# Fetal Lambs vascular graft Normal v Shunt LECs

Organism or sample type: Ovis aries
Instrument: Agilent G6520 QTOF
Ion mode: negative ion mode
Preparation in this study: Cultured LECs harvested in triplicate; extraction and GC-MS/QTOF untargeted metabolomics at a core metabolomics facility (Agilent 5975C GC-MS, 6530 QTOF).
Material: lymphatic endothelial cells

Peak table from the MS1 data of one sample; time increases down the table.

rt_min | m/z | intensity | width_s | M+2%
8.70 | 908.363 | 3.5e3 | 15 | -
8.70 | 1142.207 | 2.9e3 | 5 | -
8.70 | 1024.282 | 2.9e3 | 12 | -
8.70 | 1142.331 | 2.0e3 | 5 | -
8.70 | 1086.885 | 1.4e3 | 43 | -
8.72 | 879.395 | 2.0e3 | 15 | -
8.72 | 964.414 | 1.8e3 | 8 | -
8.72 | 210.958 | 1.6e3 | 74 | -
8.74 | 732.471 | 3.6e3 | 62 | -
8.74 | 1113.245 | 2.5e3 | 50 | -
8.74 | 1107.538 | 1.5e3 | 35 | -
8.75 | 1025.289 | 1.6e3 | 8 | -
8.75 | 1022.386 | 1.5e3 | 10 | -
8.77 | 196.875 | 1.7e3 | 105 | -
8.79 | 880.370 | 3.9e3 | 100 | -
8.79 | 157.123 | 1.7e3 | 84 | -
8.80 | 120.039 | 2.5e3 | 228 | -
8.80 | 731.558 | 1.4e3 | 57 | -
8.82 | 498.801 | 2.1e3 | 16 | -
8.82 | 848.386 | 1.7e3 | 7 | -
8.82 | 936.397 | 1.4e3 | 44 | -
8.84 | 646.532 | 3.1e3 | 139 | -
8.84 | 788.445 | 2.1e3 | 7 | -
8.84 | 675.581 | 1.5e3 | 31 | -
8.85 | 908.347 | 3.6e3 | 9 | -
8.85 | 1141.239 | 2.0e3 | 49 | -
8.85 | 1053.316 | 1.8e3 | 63 | -
8.85 | 1177.159 | 1.6e3 | 11 | -
8.85 | 1110.278 | 1.6e3 | 33 | -
8.87 | 1171.215 | 1.9e3 | 93 | -
8.87 | 968.822 | 1.4e3 | 13 | -
8.89 | 728.641 | 3.7e3 | 88 | -
8.89 | 959.973 | 2.3e3 | 153 | -
8.89 | 878.428 | 1.7e3 | 32 | -
8.90 | 260.979 | 2.8e3 | 72 | -
8.90 | 1105.555 | 1.4e3 | 50 | -
8.92 | 305.218 | 2.0e3 | 51 | -
8.92 | 1134.351 | 2.0e3 | 43 | -
8.92 | 550.772 | 1.9e3 | 67 | -
8.92 | 910.495 | 1.8e3 | 7 | -
